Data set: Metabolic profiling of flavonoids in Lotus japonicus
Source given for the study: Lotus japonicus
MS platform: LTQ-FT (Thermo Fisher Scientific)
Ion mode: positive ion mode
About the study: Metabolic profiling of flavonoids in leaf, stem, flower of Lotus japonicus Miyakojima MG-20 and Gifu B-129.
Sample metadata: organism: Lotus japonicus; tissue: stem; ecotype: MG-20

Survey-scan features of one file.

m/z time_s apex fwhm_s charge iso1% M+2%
455.108 368 2.8e5 4 - - -
439.142 369 1.9e5 6 1 18 -
455.116 369 1.8e5 7 1 14 -
1123.635 371 1.6e5 4 - - -
394.121 373 1.0e5 3 - - -
395.085 373 9.0e4 6 - - -
301.187 379 2.9e5 2 - - -
1123.676 381 2.9e5 22 1 69 -
277.089 390 9.5e4 3 - - -
366.107 393 1.7e5 3 - - -
458.187 395 1.1e5 6 1 18 -
723.195 395 9.5e4 13 1 26 -
381.079 395 7.3e5 12 - - -
707.221 396 3.9e5 15 1 27 7
360.150 397 5.7e5 11 1 15 3
543.131 397 9.6e4 8 1 18 -
527.159 397 2.7e5 6 1 8 -
382.082 397 1.0e5 10 - - -
689.211 397 9.3e4 7 - - -
522.203 398 1.1e5 7 1 18 -
365.104 398 1.9e6 4 - - -
867.281 399 1.3e5 13 - - -
704.213 402 2.2e5 14 2 51 -
875.271 402 2.0e5 13 2 53 -
759.163 404 9.7e4 7 1 29 31
1123.630 405 1.9e5 3 - - -
1123.629 409 2.9e5 2 1 76 -
609.280 409 2.1e5 12 - - -
1123.630 415 2.8e5 3 - - -
305.134 417 7.8e5 8 - - -
1123.677 417 2.8e5 23 1 65 26
365.105 422 1.7e5 3 - - -
305.140 422 1.6e5 5 - - -
443.137 424 1.0e5 5 - - -
664.116 426 1.0e5 5 1 26 -
667.169 427 3.6e5 5 1 28 5
228.134 427 2.7e5 5 - - -
340.124 427 1.8e5 6 - - -
345.079 427 1.0e5 7 1 16 -
361.053 428 1.0e5 6 - - -
361.054 432 9.9e4 2 - - -
1123.676 435 3.8e5 216 - - -
1123.739 436 2.9e5 6 1 1 -
1139.650 439 1.0e5 70 1 71 26
1125.683 439 9.8e4 174 1 26 -
1124.643 443 1.8e5 2 - - -
271.190 444 1.3e5 3 - - -
609.267 444 9.1e4 3 - - -
1123.614 450 2.9e5 6 - - -
235.183 450 1.8e5 3 - - -
381.130 453 9.3e4 3 - - -
365.105 459 1.9e5 2 - - -
609.267 460 1.2e5 5 - - -
381.078 460 9.1e4 17 - - -
1123.635 461 3.7e5 5 - - -
1124.679 461 2.9e5 214 - - -
609.266 465 1.3e5 4 - - -
271.190 468 9.3e4 3 - - -
376.038 471 1.8e5 3 1 4 24
1124.611 477 2.0e5 4 - - -
609.272 477 1.2e5 4 - - -
1123.636 488 2.6e5 3 - - -
271.189 501 1.3e5 3 - - -
271.190 504 1.2e5 3 - - -
1123.647 512 2.3e5 5 - - -
271.185 512 1.1e5 3 - - -
271.188 525 1.3e5 3 - - -
609.265 527 1.1e5 5 - - -
1123.642 528 1.9e5 3 - - -
365.106 538 9.2e4 3 - - -
609.265 539 1.1e5 5 - - -
609.269 544 1.2e5 3 - - -
271.188 553 1.2e5 4 - - -
376.038 561 1.1e5 3 - - -
609.265 561 9.5e4 3 - - -
235.181 576 1.2e5 3 - - -
1123.610 577 2.5e5 4 - - -
1123.647 584 2.8e5 5 - - -
609.272 588 9.2e4 3 - - -
235.183 611 1.4e5 3 - - -
1123.638 615 2.8e5 5 - - -
271.189 619 1.3e5 3 - - -
609.265 634 1.3e5 2 - - -
609.266 645 1.1e5 3 - - -
235.180 650 1.6e5 3 - - -
308.023 650 1.2e5 3 - - -
308.022 653 1.3e5 3 - - -
210.058 662 1.2e6 3 - - -
230.988 663 1.5e5 3 - - -
1124.637 664 9.4e4 4 - - -
230.990 669 1.0e5 4 - - -
1123.604 670 2.0e5 3 - - -
1123.636 671 2.3e5 3 - - -
1124.633 676 1.4e5 10 - - -
615.035 699 9.2e4 19 - - -
210.060 700 5.9e5 3 - - -
609.269 713 1.1e5 5 - - -
1123.601 716 2.4e5 2 - - -
1124.639 716 1.5e5 4 1 44 -
210.059 718 1.2e5 3 - - -
609.269 722 1.2e5 3 - - -
1124.644 742 1.8e5 2 - - -
322.107 754 9.5e4 3 - - -
271.190 758 1.0e5 3 - - -
1123.597 761 2.0e5 4 - - -
1124.640 761 1.4e5 3 - - -
1123.647 774 2.8e5 4 - - -
609.264 777 1.4e5 3 - - -
231.132 780 1.1e5 3 - - -
609.265 788 9.7e4 7 - - -
1124.623 790 1.7e5 4 - - -
242.036 801 1.6e5 3 - - -
210.036 803 1.6e5 4 - - -
1123.606 806 3.0e5 3 - - -
609.268 806 1.5e5 7 - - -
1124.624 812 2.1e5 3 - - -
1123.635 813 3.6e5 7 - - -
609.271 825 1.1e5 4 - - -
1123.609 826 2.4e5 5 - - -
1123.629 831 3.0e5 3 - - -
1123.642 836 1.9e5 2 - - -
609.269 837 1.2e5 5 - - -
1123.645 843 2.3e5 2 - - -
1123.603 844 2.4e5 7 - - -
609.268 844 1.5e5 5 - - -
235.178 850 1.0e5 3 - - -
1123.639 851 2.8e5 3 - - -
1123.638 858 2.8e5 4 - - -
271.189 860 9.9e4 3 - - -
609.266 861 1.2e5 3 - - -
1123.635 868 3.1e5 7 - - -
609.272 868 1.4e5 3 - - -
268.104 872 1.3e5 7 - - -
609.270 874 1.4e5 3 - - -
609.264 877 1.1e5 3 - - -
609.267 886 1.0e5 4 - - -
1123.600 888 2.4e5 3 - - -
271.188 890 1.1e5 3 - - -
1123.646 898 2.9e5 9 - - -
609.273 899 1.4e5 3 - - -
321.100 899 1.0e5 3 - - -
1123.605 910 2.4e5 3 - - -
271.186 914 1.1e5 3 - - -
321.100 918 2.6e5 3 - - -
641.178 920 1.3e5 3 - - -
641.191 921 1.5e5 7 1 23 -
271.189 929 1.3e5 4 - - -
1123.640 933 3.7e5 2 - - -
609.267 936 1.0e5 3 - - -
1123.641 939 3.9e5 3 - - -
1123.599 945 3.6e5 4 - - -
1123.642 947 4.8e5 2 - - -
1123.639 952 3.3e5 2 - - -
235.178 957 1.3e5 3 - - -
609.264 957 1.3e5 3 - - -
609.270 961 9.3e4 7 - - -
271.188 964 1.3e5 3 - - -
1125.657 972 1.2e5 4 - - -
1124.640 978 2.3e5 3 - - -
271.187 981 1.2e5 3 - - -
609.266 981 1.0e5 5 - - -
1123.649 991 3.2e5 8 - - -
609.268 995 1.8e5 4 - - -
1123.640 998 4.3e5 3 - - -
609.271 1008 1.3e5 3 - - -
271.186 1017 1.0e5 6 - - -
1123.606 1022 3.7e5 4 - - -
1123.640 1029 3.8e5 3 - - -
1123.644 1036 3.7e5 4 - - -
609.266 1038 1.7e5 3 - - -
609.264 1048 1.3e5 5 - - -
609.270 1058 1.0e5 3 - - -
1123.646 1059 4.2e5 3 - - -
1124.636 1065 2.5e5 8 - - -
609.265 1066 1.2e5 5 - - -
609.264 1069 1.2e5 6 - - -
271.188 1070 1.1e5 2 - - -
235.182 1075 1.4e5 3 - - -
1123.631 1078 3.4e5 5 - - -
1125.644 1092 1.2e5 4 - - -
235.180 1095 8.9e4 3 - - -
599.158 1095 1.8e5 11 - - -
289.093 1098 3.7e5 3 - - -
609.265 1104 1.7e5 5 1 29 -
1139.651 1108 9.2e4 86 - - -
235.182 1113 1.1e5 3 - - -
1123.646 1118 3.6e5 5 - - -
609.265 1123 1.2e5 4 - - -
1123.645 1125 3.5e5 4 - - -
271.189 1134 1.1e5 3 - - -
224.185 1137 1.3e5 3 - - -
235.180 1144 1.2e5 3 - - -
609.270 1145 1.5e5 3 - - -
546.168 1148 1.0e5 5 - - -
277.139 1149 2.4e5 17 - - -
541.200 1149 1.6e5 14 - - -
282.095 1149 1.1e5 17 - - -
538.192 1149 9.9e4 10 2 51 -
550.676 1150 9.9e4 3 - - -
609.263 1153 1.9e5 3 - - -
271.188 1161 1.0e5 3 - - -
1118.721 1165 2.5e5 18 1 70 31
609.272 1170 1.4e5 3 - - -
271.188 1174 1.2e5 4 - - -
235.180 1174 1.1e5 3 - - -
609.266 1175 1.4e5 3 - - -
235.180 1177 1.6e5 3 - - -
378.034 1180 9.4e4 10 - - -
540.612 1181 9.9e4 4 - - -
530.704 1184 1.1e5 6 - - -
1123.613 1185 4.3e5 6 - - -
545.676 1185 3.6e5 3 - - -
538.192 1187 5.3e5 18 1 15 -
519.218 1187 3.7e5 13 1 21 -
536.245 1187 1.4e5 16 1 24 -
546.178 1187 1.3e5 16 2 47 -
282.095 1189 3.3e5 19 - - -
542.203 1189 1.0e5 18 - - -
538.693 1190 2.4e5 18 - - -
550.175 1190 1.4e5 16 1 54 -
530.203 1191 1.0e5 17 - - -
277.139 1192 7.6e5 17 1 12 -
541.200 1192 4.0e5 18 - - -
1124.602 1198 2.0e5 3 - - -
408.639 1198 1.2e5 19 - - -
260.111 1199 1.1e6 3 - - -
1123.613 1209 5.3e5 2 - - -
282.097 1211 3.3e5 3 - - -
235.180 1211 1.5e5 3 - - -
1124.744 1229 2.6e5 4 - - -
271.187 1230 1.2e5 3 - - -
609.251 1236 1.6e5 4 - - -
260.112 1241 1.8e5 3 - - -
1123.644 1245 3.9e5 7 - - -
609.268 1245 1.5e5 3 - - -
609.271 1247 1.3e5 5 - - -
271.189 1251 1.5e5 3 - - -
1123.649 1252 3.7e5 7 - - -
271.189 1257 1.4e5 3 - - -
1123.632 1268 3.3e5 2 - - -
609.268 1269 1.3e5 6 - - -
1123.644 1273 2.8e5 4 - - -
271.188 1273 1.2e5 2 - - -
1123.645 1282 2.7e5 3 - - -
1123.619 1288 3.9e5 3 - - -
260.115 1293 2.5e5 3 - - -
378.036 1293 1.2e5 3 - - -
1123.644 1295 5.0e5 4 - - -
609.265 1295 1.4e5 2 - - -
271.190 1297 1.7e5 3 - - -
260.114 1299 1.6e5 3 - - -
235.182 1310 1.8e5 3 - - -
609.269 1310 1.6e5 3 - - -
260.115 1311 1.6e5 3 - - -
1123.638 1315 5.2e5 8 - - -
609.266 1324 1.3e5 4 - - -
235.182 1325 1.6e5 3 - - -
1123.632 1331 3.5e5 3 - - -
271.189 1333 1.9e5 3 - - -
1123.645 1339 3.2e5 2 - - -
260.111 1340 1.7e5 3 - - -
260.112 1343 1.3e5 2 - - -
609.271 1343 1.1e5 3 - - -
260.114 1352 1.3e5 3 - - -
235.180 1359 1.3e5 3 - - -
271.186 1361 1.2e5 3 - - -
610.273 1364 1.0e5 4 - - -
810.916 1365 1.3e5 44 - - -
542.224 1366 6.2e5 11 - - -
285.114 1366 1.2e5 2 - - -
300.083 1366 1.0e5 3 - - -
280.157 1367 1.2e5 3 - - -
1123.640 1369 5.8e5 6 - - -
554.700 1369 4.5e5 5 - - -
554.206 1370 1.6e5 14 - - -
542.725 1371 1.6e5 12 2 88 -
279.155 1372 4.8e5 15 - - -
523.250 1372 3.4e5 10 1 24 -
545.231 1372 3.3e5 13 1 20 -
672.784 1372 2.1e5 14 2 55 -
550.209 1372 1.5e5 13 2 54 -
249.205 1374 1.4e5 3 - - -
284.111 1375 1.5e6 3 - - -
550.698 1375 2.3e5 5 - - -
550.834 1376 2.0e5 4 - - -
555.708 1376 1.8e5 3 - - -
389.107 1376 9.0e4 5 - - -
1123.633 1377 4.8e5 2 - - -
554.710 1377 2.1e5 3 - - -
378.037 1377 2.1e5 3 - - -
280.158 1377 1.8e5 3 - - -
1123.642 1380 3.6e5 2 - - -
609.270 1380 2.4e5 4 - - -
207.159 1386 1.0e5 4 - - -
474.171 1390 1.9e5 7 1 21 -
207.160 1394 9.3e4 3 - - -
1123.607 1396 4.8e5 4 - - -
609.268 1396 2.0e5 3 - - -
235.179 1399 1.8e5 3 - - -
609.266 1404 1.3e5 3 - - -
271.189 1411 1.2e5 3 - - -
1124.741 1416 3.6e5 4 - - -
207.160 1420 1.0e5 4 - - -
1124.620 1422 4.1e5 4 - - -
609.268 1422 1.9e5 3 - - -
207.157 1431 1.2e5 3 - - -
1123.636 1435 6.4e5 5 - - -
271.189 1436 1.7e5 3 - - -
1125.655 1443 1.2e5 3 - - -
271.188 1447 1.6e5 3 - - -
235.180 1449 1.7e5 3 - - -
271.190 1455 1.3e5 3 - - -
1124.634 1460 4.0e5 3 - - -
207.160 1461 9.6e4 3 - - -
1123.642 1468 5.5e5 2 - - -
609.268 1471 1.4e5 5 - - -
609.271 1475 1.4e5 3 1 22 -
1124.620 1477 3.8e5 2 - - -
609.265 1490 2.2e5 3 - - -
623.208 1491 3.2e5 7 1 31 5
1123.630 1493 4.3e5 3 - - -
206.101 1499 1.3e5 3 - - -
609.269 1504 1.7e5 6 - - -
271.189 1505 1.1e5 3 - - -
1123.645 1519 5.9e5 5 - - -
375.092 1525 3.1e5 13 1 16 -
235.179 1528 1.2e5 3 - - -
609.270 1532 1.1e5 3 - - -
1123.639 1537 3.5e5 3 - - -
609.270 1537 1.2e5 5 - - -
609.264 1542 2.0e5 3 - - -
1123.641 1553 5.8e5 4 - - -
235.178 1554 1.8e5 3 - - -
609.266 1554 1.7e5 3 - - -
207.159 1554 1.0e5 4 - - -
271.190 1556 1.6e5 3 - - -
1124.638 1565 3.1e5 4 - - -
609.269 1567 1.1e5 3 - - -
1124.729 1572 4.0e5 4 - - -
1123.641 1573 4.8e5 4 - - -
207.159 1579 1.2e5 4 - - -
1123.606 1582 4.5e5 6 - - -
1124.620 1586 2.4e5 5 - - -
609.265 1590 1.8e5 4 - - -
1123.639 1593 6.4e5 6 - - -
1123.634 1600 6.5e5 4 - - -
609.261 1600 2.1e5 2 - - -
271.186 1602 1.3e5 3 - - -
271.181 1603 1.8e5 5 - - -
609.271 1605 1.3e5 3 - - -
1123.634 1608 5.9e5 5 - - -
235.180 1609 1.6e5 2 - - -
434.202 1613 3.1e5 11 1 21 -
439.157 1613 1.9e5 12 1 21 -
399.165 1613 1.1e5 12 1 28 -
235.181 1620 1.3e5 3 - - -
271.189 1630 1.9e5 4 - - -
1124.733 1638 2.7e5 5 - - -
1123.642 1643 5.9e5 4 - - -
235.182 1643 2.0e5 3 - - -
235.181 1645 1.6e5 4 - - -
609.268 1645 1.5e5 5 - - -
271.190 1645 1.2e5 2 - - -
344.134 1647 1.0e5 7 1 15 -
1123.636 1647 5.8e5 4 - - -
207.157 1647 9.0e4 4 - - -
1123.647 1652 4.8e5 4 - - -
346.113 1652 2.2e5 11 1 12 -
753.132 1652 1.2e5 11 1 30 54
713.201 1652 9.1e4 9 1 35 -
609.273 1653 2.1e5 4 - - -
363.140 1653 5.2e5 11 1 15 2
368.093 1654 6.9e5 3 - - -
609.270 1656 1.5e5 3 - - -
609.267 1663 1.6e5 4 - - -
609.271 1671 1.8e5 3 - - -
476.176 1672 4.2e5 10 1 22 -
934.318 1672 2.0e5 7 1 44 13
609.270 1676 1.2e5 3 - - -
609.270 1687 1.6e5 3 - - -
609.272 1692 1.8e5 3 - - -
271.189 1706 1.5e5 3 - - -
271.189 1715 1.5e5 3 - - -
759.144 1725 1.0e5 18 - - -
535.045 1725 1.0e5 4 - - -
1125.640 1727 1.1e5 3 - - -
609.281 1728 2.3e5 437 - - -
258.097 1728 9.3e4 7 - - -
1101.695 1729 2.3e5 1660 - - -
1123.647 1733 5.3e5 5 - - -
380.078 1733 3.9e5 3 - - -
609.269 1733 3.1e5 3 - - -
380.077 1737 2.0e5 3 - - -
535.052 1737 1.1e5 3 - - -
404.228 1741 1.5e5 10 1 21 -
779.200 1742 3.5e5 12 1 38 9
378.606 1742 1.2e5 7 2 67 -
1123.646 1743 4.8e5 4 - - -
757.218 1743 2.7e6 8 1 36 8
378.610 1743 2.6e5 7 2 31 -
